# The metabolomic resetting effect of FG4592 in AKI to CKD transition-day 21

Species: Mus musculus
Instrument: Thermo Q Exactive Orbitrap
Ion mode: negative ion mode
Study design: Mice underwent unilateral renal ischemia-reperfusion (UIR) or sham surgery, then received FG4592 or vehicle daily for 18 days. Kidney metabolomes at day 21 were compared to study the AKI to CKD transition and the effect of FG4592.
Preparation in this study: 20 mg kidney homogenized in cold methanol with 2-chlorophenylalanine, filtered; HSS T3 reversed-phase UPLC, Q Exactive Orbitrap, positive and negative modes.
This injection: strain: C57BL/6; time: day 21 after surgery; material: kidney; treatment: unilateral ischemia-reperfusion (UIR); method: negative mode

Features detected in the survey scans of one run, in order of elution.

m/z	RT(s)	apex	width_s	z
120.895	669	5.2e4	24	-
248.961	669	3.6e4	21	-
369.240	669	3.6e4	3	-
213.088	669	3.1e4	6	-
174.055	669	3.0e4	25	-
121.028	669	3.5e5	13	-
125.034	669	3.0e5	24	-
351.218	669	2.2e5	9	-
301.214	669	4.7e4	3	-
151.889	669	3.6e4	16	-
336.219	669	3.4e4	4	-
142.050	670	4.1e5	55	-
442.228	670	1.1e5	4	-
169.015	670	4.7e4	11	-
146.907	671	6.6e4	26	-
124.014	671	4.3e4	22	-
162.030	671	3.2e4	12	-
271.062	671	1.1e5	3	1
393.102	671	4.7e4	9	-
386.971	671	4.6e4	19	-
118.931	671	3.5e4	15	-
265.145	671	3.4e4	20	-
220.146	671	3.3e4	8	-
433.133	671	3.0e4	6	-
135.894	672	6.0e5	8	-
136.998	672	4.0e5	13	-
146.965	672	3.2e5	21	-
142.923	672	1.8e5	6	-
202.965	672	5.2e4	23	-
330.139	672	5.0e4	4	-
352.222	672	4.6e4	9	-
83.024	672	3.1e4	17	-
255.087	672	3.1e4	5	-
146.081	672	3.1e4	7	-
355.250	672	3.0e4	8	-
151.014	672	8.5e4	145	-
356.172	672	6.8e4	9	-
201.906	672	5.2e4	21	-
125.899	672	4.8e4	13	-
167.931	672	3.5e4	21	-
294.954	672	3.0e4	5	-
381.196	672	3.0e4	4	-
191.034	673	2.7e5	748	-
309.171	673	1.0e5	9	1
430.977	673	3.7e4	11	-
157.013	673	3.6e4	13	-
169.086	673	3.4e4	14	-
369.184	673	2.9e4	3	-
333.208	673	4.7e5	9	1
117.927	673	3.6e5	26	-
294.180	673	2.1e5	10	-
379.217	673	5.2e4	5	-
210.066	673	3.5e4	15	-
396.203	673	3.1e4	8	-
132.029	673	3.0e4	15	-
278.140	674	1.1e5	4	-
236.105	674	1.0e5	10	-
124.039	675	3.6e5	5	-
118.050	675	3.1e5	10	-
162.055	675	2.2e5	4	-
346.170	675	1.5e5	4	1
134.864	675	9.0e4	38	-
329.153	675	6.0e4	9	-
125.899	675	5.8e4	5	-
351.041	675	3.7e4	13	-
134.046	675	6.9e5	12	-
221.154	675	6.7e4	9	-
291.089	675	5.8e4	3	-
450.290	675	5.7e4	4	-
237.062	675	5.3e4	22	-
135.970	676	4.1e5	8	-
257.070	676	3.8e5	29	-
88.039	676	2.7e5	165	-
225.096	676	1.7e5	3	-
127.014	676	1.6e5	484	-
110.006	676	6.7e4	48	-
310.990	676	5.6e4	13	-
157.050	676	4.8e4	19	-
511.154	676	3.7e4	4	-
281.060	676	3.6e4	3	-
165.030	676	3.6e4	28	-
154.013	676	3.0e4	8	-
122.023	677	4.4e5	6	-
256.072	677	4.4e5	19	1
123.055	677	3.1e4	16	-
180.972	677	3.5e4	20	-
308.993	678	6.3e5	19	-
116.034	678	2.8e5	163	-
137.034	678	1.4e5	471	-
309.993	678	1.3e5	17	-
366.196	678	8.6e4	4	-
119.946	678	7.0e4	21	-
138.889	678	6.6e4	24	-
269.132	678	5.3e4	3	-
102.955	678	5.2e4	20	-
245.044	678	5.0e4	11	-
270.208	678	4.6e4	6	-
134.888	678	3.7e4	22	-
306.998	678	3.5e4	5	-
210.070	678	3.2e4	14	-
148.905	678	3.0e4	21	-
136.998	678	4.2e5	6	1
121.998	678	2.4e5	94	-
422.259	678	2.3e5	5	1
256.077	678	2.3e5	16	-
322.179	678	1.3e5	4	-
349.198	678	1.2e5	4	1
161.913	678	7.8e4	23	-
125.899	678	5.0e4	8	-
480.311	678	4.5e4	8	-
334.996	678	4.4e4	7	-
464.269	678	3.9e4	5	-
387.115	678	3.8e4	24	-
163.003	678	3.4e4	10	-
127.002	678	2.9e4	19	-
135.893	679	6.7e5	6	-
126.018	679	2.4e5	144	-
142.923	679	2.0e5	8	-
152.885	679	7.9e4	25	-
332.209	679	6.4e4	3	-
256.192	679	5.1e4	3	-
152.045	679	4.2e4	16	-
143.053	679	4.0e4	7	-
162.076	679	3.3e4	7	-
226.966	679	3.1e4	23	-
115.919	680	4.6e5	10	-
434.259	680	1.9e5	4	-
118.898	680	1.4e5	26	-
162.981	680	3.3e4	12	-
275.097	681	1.3e5	5	-
290.140	681	4.1e4	5	-
151.889	681	3.0e4	4	-
161.081	681	2.9e4	10	-
424.238	681	4.9e4	5	-
167.045	681	4.1e4	54	-
195.810	681	4.1e4	8	-
308.079	682	1.1e5	5	-
274.047	682	3.7e4	6	-
291.089	683	7.4e4	4	-
248.080	683	6.1e4	10	-
511.154	683	5.6e4	3	-
197.807	683	4.8e4	7	-
199.036	683	3.6e4	15	-
163.014	683	3.4e4	9	-
281.060	683	2.9e4	3	-
499.204	683	1.1e5	3	-
393.030	683	5.1e4	3	-
181.061	683	4.8e4	6	-
656.252	683	4.0e4	2	-
595.229	683	3.4e4	3	-
338.090	683	3.7e5	5	1
114.055	683	3.6e5	117	-
321.099	683	2.4e5	5	-
333.023	683	1.2e5	4	-
311.071	683	1.1e5	5	-
353.037	683	9.6e4	4	-
613.204	683	7.7e4	3	-
316.891	683	6.5e4	10	-
389.087	683	5.9e4	3	-
313.068	683	4.7e4	4	-
528.213	683	4.5e4	4	-
529.214	684	2.8e5	3	1
541.165	684	1.6e5	5	1
691.181	684	7.9e4	4	-
733.228	684	5.8e4	3	-
247.101	684	3.7e4	3	-
188.092	684	3.6e4	6	-
357.266	684	3.1e4	5	-
166.993	684	3.0e4	4	-
643.319	684	2.9e4	2	-
427.078	685	1.2e5	4	-
655.252	685	7.2e4	3	-
511.202	685	6.2e4	4	-
166.025	685	3.6e4	16	-
628.259	685	1.4e5	4	2
311.187	685	5.5e4	8	-
125.899	685	4.6e4	4	-
199.133	685	3.1e4	9	-
133.049	686	1.3e5	286	-
320.079	686	7.8e4	4	-
523.154	686	7.5e4	3	-
449.151	686	5.9e4	4	-
153.055	686	4.3e4	22	-
311.223	686	3.3e4	19	-
153.066	686	3.2e4	14	-
244.138	687	4.8e5	5	1
137.023	687	3.5e5	209	-
144.065	687	3.1e5	249	-
323.223	687	1.9e5	10	1
447.136	687	1.3e5	7	1
409.067	687	1.1e5	2	-
362.201	687	8.7e4	5	-
124.998	687	5.1e4	8	-
359.085	687	5.0e4	9	-
112.039	687	4.0e4	16	-
401.132	687	3.0e4	7	-
364.217	688	5.6e5	6	1
158.081	688	5.4e5	278	-
122.023	688	5.0e5	11	-
130.050	688	2.7e5	10	-
126.030	688	1.5e5	450	-
215.165	688	1.3e5	10	-
115.039	688	1.2e5	472	-
448.275	688	8.3e4	4	-
117.054	688	7.6e4	354	-
213.149	688	6.7e4	7	-
196.895	688	5.2e4	4	-
139.050	688	4.9e4	18	-
192.038	688	3.9e4	13	-
215.129	688	3.8e4	8	-
397.260	688	3.4e4	10	-
109.039	688	3.4e4	7	-
397.227	689	6.4e5	6	1
216.853	689	4.0e5	6	-
434.259	689	3.9e5	5	1
424.238	689	3.0e5	5	-
621.251	689	2.4e5	5	2
422.259	689	2.0e5	6	-
195.810	689	8.4e4	5	-
379.216	689	6.2e4	13	-
444.243	689	5.3e4	5	-
210.931	689	3.8e4	5	-
168.029	689	3.1e4	9	-
735.441	690	5.4e5	4	-
197.807	690	1.0e5	5	-
217.854	690	9.6e4	6	-
91.805	690	7.7e4	5	-
209.085	690	7.5e4	8	-
377.220	690	4.5e4	9	-
162.841	690	3.3e4	4	-
294.180	690	3.0e4	11	-
195.077	690	3.0e4	11	-
277.145	691	1.1e5	10	-
239.067	691	4.8e4	6	-
173.828	691	4.5e4	7	-
389.211	692	1.3e5	8	1
435.204	692	1.2e5	7	-
147.065	692	1.1e5	37	-
448.220	692	9.4e4	4	-
452.195	692	8.8e4	4	-
581.326	692	8.2e4	5	-
352.980	692	6.6e4	6	-
202.965	692	6.3e4	9	-
157.918	692	6.2e4	37	-
182.045	692	5.7e4	62	-
123.055	692	3.0e4	12	-
385.224	693	4.7e5	5	1
135.970	693	4.2e5	20	-
376.217	693	2.4e5	9	-
416.230	693	2.4e5	9	1
113.023	693	1.9e5	437	-
165.055	693	1.6e5	8	-
344.154	693	1.5e5	5	-
379.250	693	9.4e4	10	1
93.008	693	8.1e4	16	-
185.010	693	6.2e4	9	-
283.102	693	5.0e4	6	-
201.124	693	3.7e4	20	-
179.034	693	3.1e4	11	-
181.062	693	3.0e4	6	-
135.894	694	6.0e5	5	-
136.998	694	4.7e5	17	1
150.888	694	2.2e5	9	-
175.024	694	5.6e4	8	-
453.160	694	4.0e4	4	-
161.023	694	3.6e4	12	-
295.104	694	3.4e4	12	-
766.541	694	3.3e4	10	-
142.050	695	4.2e5	27	-
146.965	695	2.3e5	6	-
118.898	695	1.6e5	9	-
589.343	695	8.2e4	4	-
308.993	695	7.9e4	6	-
125.899	695	6.6e4	8	-
446.259	695	5.1e4	8	-
120.895	695	5.0e4	6	-
129.975	695	4.7e4	4	-
201.906	695	4.5e4	4	-
152.045	695	4.1e4	10	-
114.935	695	3.6e4	9	-
166.015	695	3.1e4	6	-
163.050	695	3.0e4	23	-
112.984	696	8.2e5	128	-
87.007	696	4.8e5	41	-
148.043	696	4.6e5	28	-
121.028	696	3.6e5	33	-
320.079	696	2.4e5	5	-
143.914	696	1.1e5	9	-
303.089	696	1.0e5	4	-
152.885	696	8.7e4	7	-
523.154	696	6.8e4	4	-
541.335	696	6.6e4	12	-
124.014	696	5.9e4	10	-
96.958	696	4.6e4	14	-
409.067	696	4.6e4	4	-
133.013	696	4.3e4	16	-
134.888	696	4.2e4	4	-
102.955	696	4.0e4	5	-
637.240	696	3.7e4	4	-
178.025	696	3.7e4	8	-
375.276	696	3.6e4	20	-
149.987	696	3.4e4	38	-
118.931	696	3.3e4	6	-
134.046	697	7.7e5	38	-
135.894	697	7.1e5	4	-
102.018	697	1.2e5	364	-
94.003	697	1.0e5	67	-
161.913	697	7.4e4	13	-
143.921	697	6.7e4	11	-
146.907	697	6.1e4	7	-
119.946	697	4.7e4	5	-
637.393	697	4.2e4	6	-
150.000	697	3.9e4	21	-
126.928	697	3.7e4	8	-
187.051	697	3.2e4	13	-
215.032	697	5.0e4	7	-
481.191	697	5.0e4	3	-
179.045	697	3.2e4	8	-
135.970	698	4.5e5	4	-
153.867	698	8.0e4	14	-
613.253	698	7.2e4	4	-
149.989	698	5.6e4	7	-
155.865	698	5.2e4	10	-
396.203	698	4.5e4	3	-
435.167	698	4.4e4	6	-
337.090	698	3.9e4	15	-
238.913	698	3.8e4	13	-
213.879	698	3.8e4	9	-
116.024	698	3.2e4	6	-
438.217	698	2.9e4	4	-
208.054	698	2.9e4	7	-
247.101	699	6.1e5	4	1
124.039	699	3.6e5	40	-
117.018	699	3.4e5	204	-
329.234	699	1.5e5	16	1
315.197	699	9.5e4	5	-
636.390	699	7.5e4	32	-
283.111	699	5.6e4	3	-
171.065	699	5.4e4	264	-
125.899	699	5.1e4	8	-
173.828	699	3.6e4	3	-
333.208	700	3.2e5	10	1
203.111	700	1.6e5	4	-
155.045	700	7.6e4	57	-
351.219	700	7.6e4	16	-
161.081	700	3.8e4	14	-
194.896	700	3.6e4	3	-
359.027	700	8.7e4	3	-
196.894	700	8.2e4	9	-
467.142	700	6.7e4	4	-
159.102	700	6.7e4	10	-
406.091	700	4.0e4	9	-
183.102	700	3.9e4	12	-
324.022	700	3.8e4	10	-
189.076	700	3.6e4	15	-
198.077	700	3.2e4	8	-
420.243	701	1.6e5	7	1
590.746	701	8.8e4	6	2
444.243	701	8.2e4	4	-
227.165	701	6.3e4	13	-
225.113	701	5.3e4	30	-
351.103	701	5.2e4	14	-
150.049	701	4.6e4	28	-
174.022	701	4.0e4	5	-
638.249	702	8.2e5	4	2
434.259	702	4.9e5	5	1
155.067	702	2.5e5	4	-
215.165	702	1.7e5	9	-
359.085	702	1.0e5	11	-
155.317	702	6.1e4	3	-
591.736	702	5.0e4	3	-
143.053	702	4.6e4	28	-
336.185	703	1.1e5	4	-
757.347	703	9.5e4	3	-
468.243	703	6.0e4	4	-
208.934	703	1.4e5	12	-
436.275	703	1.4e5	11	-
275.151	703	1.1e5	6	-
92.673	703	1.0e5	3	-
325.019	703	8.6e4	14	-
102.026	703	8.1e4	91	-
257.077	703	6.3e4	5	-
283.192	703	5.9e4	10	-
174.055	703	5.1e4	10	-
148.043	704	4.2e5	8	-
411.243	704	4.1e5	6	1
196.903	704	2.3e5	13	-
383.212	704	7.3e4	5	-
469.285	704	7.2e4	4	-
210.931	704	6.3e4	5	-
343.995	704	5.4e4	11	-
115.014	704	5.3e4	3	-
446.259	704	4.9e4	8	-
193.061	704	3.0e4	7	-
187.133	704	3.0e4	7	-
350.041	705	1.6e5	8	-
365.201	705	1.4e5	5	-
500.058	705	9.4e4	8	-
408.243	705	8.2e4	8	-
171.019	705	8.0e4	27	-
